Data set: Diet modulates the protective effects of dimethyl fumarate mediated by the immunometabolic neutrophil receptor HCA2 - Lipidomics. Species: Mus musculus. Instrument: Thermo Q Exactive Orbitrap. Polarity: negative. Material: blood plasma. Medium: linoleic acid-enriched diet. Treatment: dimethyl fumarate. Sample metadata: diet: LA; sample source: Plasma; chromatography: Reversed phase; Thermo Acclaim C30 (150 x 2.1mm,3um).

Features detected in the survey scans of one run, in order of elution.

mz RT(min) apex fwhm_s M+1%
647.271 5.08 1.2e5 13 -
713.293 5.08 1.1e5 14 -
615.295 5.08 1.1e5 12 -
342.000 5.08 1.0e5 13 -
781.281 5.08 9.4e4 14 -
754.244 5.08 9.3e4 13 -
985.244 5.08 8.4e4 14 -
729.223 5.08 8.1e4 14 -
618.270 5.08 8.0e4 13 -
819.258 5.08 7.7e4 14 -
887.246 5.08 6.1e4 14 -
815.199 5.08 6.1e4 13 -
867.213 5.08 5.3e4 14 -
753.229 5.08 4.7e4 13 -
752.515 5.12 5.1e5 15 48
873.230 5.12 4.0e5 14 39
778.531 5.12 3.8e5 13 46
941.217 5.12 2.4e5 14 48
1009.205 5.12 1.5e5 16 -
968.264 5.12 1.5e5 13 36
447.346 5.16 1.4e5 15 31
820.503 5.16 5.2e4 8 -
665.489 5.19 1.9e5 10 26
605.467 5.19 1.8e5 11 41
911.571 5.19 4.9e4 11 88
1522.814 5.19 4.1e4 11 -
951.578 5.22 1.0e6 9 64
978.597 5.22 3.7e5 9 52
677.489 5.22 2.1e5 7 -
617.467 5.22 1.8e5 11 43
709.516 5.22 1.7e5 9 42
649.494 5.22 1.0e5 9 -
1005.633 5.22 1.0e5 7 55
656.887 5.22 9.1e4 28 -
1029.595 5.22 8.6e4 7 -
937.584 5.22 8.4e4 7 51
550.353 5.22 5.3e4 9 -
983.589 5.22 4.6e4 9 -
615.946 5.22 4.4e4 32 -
505.336 5.22 4.4e4 7 -
1079.503 5.22 4.2e4 9 -
644.333 5.25 1.1e5 14 26
780.308 5.25 1.0e5 11 31
712.320 5.25 9.2e4 11 31
722.506 5.28 6.5e5 11 45
576.345 5.28 3.2e5 11 27
534.373 5.28 2.4e5 12 31
1311.676 5.28 1.7e5 8 59
1215.689 5.28 9.4e4 9 72
603.296 5.28 6.1e4 8 -
671.284 5.28 5.6e4 8 -
848.294 5.28 5.5e4 10 -
739.272 5.28 5.2e4 8 -
822.560 5.28 5.0e4 8 -
566.316 5.28 4.2e4 11 -
858.482 5.28 4.0e4 11 -
871.477 5.28 4.0e4 15 -
676.502 5.31 7.8e5 10 37
479.321 5.31 6.5e5 10 33
566.364 5.31 2.5e5 14 33
535.309 5.31 1.6e5 8 26
790.494 5.31 1.2e5 11 58
720.520 5.31 9.0e4 28 43
620.458 5.31 7.2e4 10 37
547.308 5.31 6.3e4 8 -
602.361 5.31 6.1e4 12 -
552.299 5.31 5.7e4 8 -
739.498 5.31 5.7e4 8 -
634.351 5.31 5.3e4 12 38
452.924 5.31 4.9e4 30 -
1317.738 5.31 4.4e4 10 -
534.927 5.31 4.3e4 28 -
636.427 5.31 4.2e4 10 52
576.405 5.31 4.2e4 10 -
1506.819 5.34 1.5e5 8 77
712.479 5.34 1.2e5 8 55
548.410 5.34 1.0e5 13 30
608.432 5.34 9.8e4 12 38
451.380 5.34 8.4e4 22 36
472.348 5.34 7.6e4 10 -
610.411 5.34 7.3e4 15 36
550.389 5.34 5.6e4 10 38
592.379 5.34 5.4e4 14 -
1328.736 5.34 4.4e4 8 -
440.081 5.34 4.2e4 32 -
492.347 5.38 2.3e5 9 30
522.394 5.38 2.1e5 13 38
582.416 5.38 1.7e5 12 38
707.500 5.38 1.2e5 11 -
647.479 5.38 7.5e4 13 46
552.368 5.38 4.8e4 9 -
422.308 5.42 1.1e5 9 29
618.443 5.42 3.9e4 16 34
509.332 5.44 1.7e5 10 31
1360.764 5.44 1.2e5 8 77
1233.700 5.44 5.4e4 8 75
1007.631 5.44 4.4e4 6 50
480.311 5.49 7.2e4 11 -
463.323 5.49 4.8e4 7 36
660.508 5.51 2.6e5 10 37
494.363 5.51 2.0e5 11 26
706.514 5.51 2.0e5 10 38
588.899 5.51 1.2e5 30 -
520.911 5.51 1.0e5 32 -
774.502 5.51 4.1e4 8 44
696.485 5.54 8.5e4 10 41
427.322 5.56 8.1e4 8 34
590.422 5.56 5.4e4 7 -
1277.724 5.59 4.8e5 10 66
734.505 5.59 4.1e5 18 43
1231.718 5.59 1.6e5 9 74
1345.711 5.59 1.4e5 9 -
1413.699 5.59 8.1e4 7 -
802.493 5.59 7.3e4 9 51
1482.694 5.59 4.1e4 7 -
753.519 5.62 9.9e4 6 -
860.569 5.62 7.0e4 9 -
578.360 5.62 4.3e4 7 -
624.426 5.66 1.8e5 6 -
493.336 5.69 8.9e5 12 -
759.491 5.69 8.6e5 12 42
827.480 5.69 4.2e5 15 -
1031.441 5.69 2.1e5 17 -
634.472 5.69 2.0e5 21 -
635.476 5.69 1.8e5 20 -
821.496 5.73 1.0e6 13 66
588.431 5.73 6.1e5 10 -
830.523 5.73 4.7e5 15 -
848.534 5.73 4.7e5 14 -
895.466 5.73 3.9e5 15 -
475.378 5.73 2.1e5 17 -
378.153 5.73 1.6e5 20 -
1476.050 5.78 8.9e5 11 -
658.491 5.78 7.5e5 13 -
572.436 5.78 6.0e5 14 -
546.420 5.78 4.6e5 13 -
453.395 5.78 4.1e5 15 -
963.455 5.78 3.3e5 17 -
632.459 5.78 2.9e5 13 -
862.465 5.78 2.6e5 13 -
930.455 5.78 2.5e5 14 -
796.477 5.78 2.4e5 11 -
1076.457 5.82 8.2e5 14 50
1144.443 5.82 4.9e5 14 -
293.176 5.82 4.6e5 14 -
315.041 5.82 3.3e5 18 -
361.163 5.82 2.9e5 17 -
325.184 5.82 2.1e5 15 -
710.477 5.82 2.1e5 11 -
657.498 5.87 9.8e5 11 -
409.311 5.87 8.8e5 16 22
590.447 5.87 7.9e5 25 36
650.440 5.87 4.0e5 21 -
785.508 5.87 3.4e5 8 -
853.494 5.87 2.5e5 8 -
1410.737 5.87 2.5e5 11 -
351.252 5.87 2.1e5 8 -
624.426 5.91 6.7e5 12 43
564.404 5.91 6.6e5 19 31
720.484 5.96 2.6e5 14 39
619.423 5.96 1.3e5 10 34
660.463 5.96 9.1e4 14 -
770.500 6.01 2.8e5 13 49
1259.714 6.01 1.3e5 10 68
860.569 6.01 7.6e4 11 44
1213.711 6.01 4.0e4 10 -
1368.766 6.04 2.3e5 14 75
642.497 6.04 1.2e5 10 43
688.503 6.04 1.2e5 10 49
594.394 6.04 8.8e4 15 49
1436.756 6.04 5.1e4 10 -
866.592 6.04 4.6e4 9 49
568.363 6.04 4.2e4 53 -
602.448 6.07 1.0e6 12 33
536.389 6.07 5.5e5 15 34
490.358 6.07 1.1e5 9 26
655.423 6.07 4.2e4 7 46
604.377 6.10 1.3e5 12 41
628.424 6.10 1.0e5 9 26
573.439 6.10 5.6e4 11 -
640.370 6.10 5.5e4 9 -
696.412 6.10 5.1e4 9 -
764.399 6.10 5.0e4 9 -
832.387 6.10 4.9e4 9 -
740.352 6.10 4.1e4 12 60
672.365 6.10 4.1e4 11 -
658.435 6.10 3.9e4 14 -
590.447 6.13 7.9e5 11 36
691.459 6.13 1.3e5 11 25
805.548 6.13 8.1e4 18 -
778.532 6.13 6.0e4 11 50
1472.812 6.13 4.6e4 7 71
563.435 6.13 4.2e4 10 -
693.521 6.16 4.6e5 11 38
633.499 6.16 2.7e5 11 38
842.557 6.16 2.6e5 15 54
848.535 6.16 9.1e4 11 51
761.508 6.16 8.0e4 11 -
950.463 6.16 7.0e4 12 42
965.471 6.16 4.1e4 11 50
746.500 6.19 8.1e5 12 42
780.547 6.19 6.0e5 11 54
686.478 6.19 2.1e5 12 36
1550.845 6.19 1.1e5 10 82
814.488 6.19 8.6e4 12 46
882.475 6.19 7.4e4 12 54
1018.450 6.19 5.3e4 12 40
660.507 6.19 5.1e4 7 -
897.483 6.19 4.5e4 12 -
682.448 6.21 4.1e4 7 -
705.520 6.25 6.4e5 9 45
645.499 6.25 3.8e5 11 37
753.458 6.25 2.8e5 11 47
773.508 6.25 1.2e5 11 43
677.525 6.25 1.1e5 11 -
841.500 6.25 9.7e4 17 46
1344.767 6.25 6.4e4 9 68
977.472 6.25 6.1e4 13 43
1045.459 6.25 5.2e4 13 54
899.508 6.25 4.8e4 18 47
737.549 6.28 1.9e5 11 50
1339.707 6.28 1.5e5 11 85
672.451 6.28 1.4e5 10 37
1243.719 6.28 8.8e4 10 72
909.484 6.28 8.1e4 11 48
818.558 6.28 7.8e4 22 -
850.592 6.28 7.5e4 10 53
868.464 6.28 6.8e4 8 74
876.413 6.28 6.3e4 11 53
1737.930 6.28 6.2e4 11 74
740.439 6.28 5.8e4 11 -
821.445 6.28 4.4e4 9 -
1113.446 6.28 4.3e4 11 -
1004.191 6.28 4.3e4 7 -
944.400 6.28 4.2e4 11 -
1496.887 6.28 4.2e4 11 59
607.462 6.28 4.1e4 11 -
586.452 6.31 3.5e5 17 38
762.510 6.31 1.0e5 16 -
896.597 6.31 7.0e4 11 -
808.426 6.31 6.8e4 10 37
949.523 6.31 6.7e4 15 57
743.537 6.31 5.0e4 26 59
891.466 6.31 4.3e4 9 147
779.473 6.34 3.0e5 15 45
479.411 6.34 1.4e5 45 -
886.513 6.34 1.4e5 12 49
954.499 6.34 1.1e5 9 60
648.489 6.34 1.0e5 9 43
1022.488 6.34 8.3e4 9 -
501.394 6.34 7.3e4 25 35
1090.473 6.34 5.3e4 7 -
1135.709 6.34 4.6e4 11 -
628.463 6.34 4.6e4 13 -
776.500 6.34 4.5e4 7 -
646.858 6.34 4.0e4 31 -
1534.849 6.38 7.0e5 11 84
740.510 6.38 5.0e5 10 44
818.525 6.38 3.9e5 9 49
767.529 6.38 1.6e5 11 48
1602.836 6.38 1.5e5 11 73
607.423 6.38 9.3e4 13 42
1670.822 6.38 8.4e4 12 -
794.564 6.38 8.2e4 10 72
764.554 6.38 5.8e4 12 -
670.902 6.38 5.2e4 56 -
847.460 6.38 5.1e4 14 -
717.474 6.38 4.6e4 17 -
896.549 6.38 4.1e4 7 -
751.921 6.38 3.9e4 41 -
1119.715 6.40 5.3e5 9 63
619.423 6.40 1.6e5 9 38
903.465 6.40 1.0e5 12 95
753.537 6.40 8.8e4 13 51
911.462 6.40 8.7e4 13 91
637.434 6.40 6.9e4 9 -
1117.700 6.40 4.6e4 12 -
1356.765 6.44 5.2e5 12 74
623.451 6.44 2.3e5 20 45
817.504 6.44 1.3e5 14 -
691.439 6.44 1.1e5 12 -
1007.481 6.44 5.7e4 9 -
759.426 6.44 5.6e4 16 48
873.517 6.44 5.1e4 19 51
829.489 6.47 8.5e5 9 45
735.531 6.47 5.9e5 11 40
675.509 6.47 2.6e5 11 44
1323.710 6.47 1.6e5 9 59
782.500 6.47 1.4e5 11 66
803.518 6.47 1.4e5 9 39
796.515 6.47 1.4e5 13 36
897.476 6.47 1.1e5 9 87
1424.753 6.47 8.3e4 9 97
1133.694 6.47 8.0e4 9 -
965.464 6.47 7.6e4 11 -
871.506 6.47 7.4e4 11 55
504.413 6.47 7.2e4 48 -
939.494 6.47 6.9e4 11 -
891.682 6.47 6.8e4 9 67
463.416 6.47 6.7e4 23 -
1080.444 6.47 6.5e4 13 -
835.560 6.47 5.4e4 13 -
646.473 6.47 5.2e4 8 -
1033.451 6.47 5.0e4 13 -
684.450 6.47 4.4e4 21 -
1493.743 6.47 4.0e4 7 -
854.499 6.50 6.0e5 11 -
1388.790 6.50 3.0e5 10 80
577.451 6.50 2.9e5 10 18
914.390 6.50 2.6e5 10 33
925.523 6.50 2.4e5 14 50
659.430 6.50 2.4e5 10 33
538.404 6.50 1.7e5 15 37
876.482 6.50 1.3e5 10 55
944.470 6.50 8.9e4 13 61
1456.779 6.50 7.4e4 7 -
768.385 6.50 6.6e4 10 -
749.546 6.50 6.1e4 9 -
706.431 6.50 5.9e4 19 -
804.481 6.50 5.6e4 11 -
1269.733 6.50 5.4e4 10 54
947.505 6.50 5.4e4 14 67
1524.764 6.50 5.0e4 9 -
606.391 6.50 4.5e4 12 -
763.562 6.50 4.4e4 13 -
642.439 6.53 7.3e5 10 37
778.414 6.53 3.3e5 10 44
846.402 6.53 3.0e5 10 37
710.427 6.53 2.8e5 10 38
982.377 6.53 1.7e5 10 34
1050.365 6.53 1.5e5 10 36
632.410 6.53 1.4e5 7 -
1118.352 6.53 1.1e5 10 -
1012.457 6.53 7.7e4 9 -
1081.665 6.53 7.5e4 8 71
1035.659 6.53 7.4e4 8 -
836.373 6.53 7.1e4 8 -
1186.340 6.53 7.0e4 9 -
996.393 6.53 6.8e4 10 -
904.362 6.53 5.8e4 8 -
634.409 6.53 5.1e4 7 -
845.576 6.53 5.1e4 12 -
860.419 6.53 4.3e4 8 -
671.514 6.53 4.1e4 11 -
525.393 6.53 4.0e4 41 -
857.519 6.55 1.8e5 16 59
656.886 6.55 9.6e4 56 -
724.874 6.55 6.3e4 53 -
636.462 6.55 5.9e4 10 -
1064.380 6.55 5.6e4 8 -
731.536 6.55 5.1e4 21 -
578.870 6.55 5.0e4 53 -
630.478 6.59 8.5e4 12 -
602.914 6.59 6.4e4 59 -
612.467 6.59 5.4e4 11 -
665.441 6.59 4.7e4 8 -
688.538 6.61 5.5e5 10 42
734.544 6.61 3.6e5 10 34
805.488 6.61 2.9e5 11 54
724.515 6.61 1.4e5 10 46
872.546 6.61 1.0e5 17 61
802.530 6.61 7.6e4 10 50
827.414 6.61 5.1e4 30 -
778.569 6.61 4.2e4 10 -
812.523 6.61 3.9e4 10 -
701.525 6.64 2.1e5 11 47
638.441 6.64 1.6e5 13 40
829.534 6.64 1.4e5 10 33
578.420 6.64 1.4e5 12 29
897.522 6.64 8.1e4 11 52
793.504 6.64 7.5e4 10 -
474.362 6.64 7.5e4 10 -
867.519 6.64 7.2e4 13 71
778.531 6.64 7.0e4 10 62
761.546 6.67 6.3e5 10 45
905.520 6.67 9.9e4 8 56
965.509 6.67 6.9e4 10 48
480.414 6.67 5.5e4 39 -
1033.496 6.67 5.2e4 9 -
846.530 6.67 5.1e4 24 54
1470.811 6.67 5.0e4 8 -
873.476 6.67 4.8e4 10 -
1101.483 6.67 4.0e4 10 -
600.468 6.69 3.4e5 12 41
686.465 6.69 1.9e5 12 -
1532.835 6.69 1.2e5 10 -
890.427 6.69 9.2e4 10 -
822.442 6.69 9.1e4 11 45
754.453 6.69 8.4e4 10 -
958.416 6.69 7.1e4 8 -
621.477 6.69 6.5e4 10 -
520.378 6.69 5.0e4 12 -
1026.403 6.69 5.0e4 12 -
1305.754 6.72 6.9e5 11 61
1259.748 6.72 2.1e5 11 90
1373.741 6.72 2.0e5 8 63
1441.729 6.72 1.1e5 11 72
610.446 6.72 5.3e4 14 48
1094.390 6.72 4.0e4 14 54
922.562 6.75 3.4e5 14 54
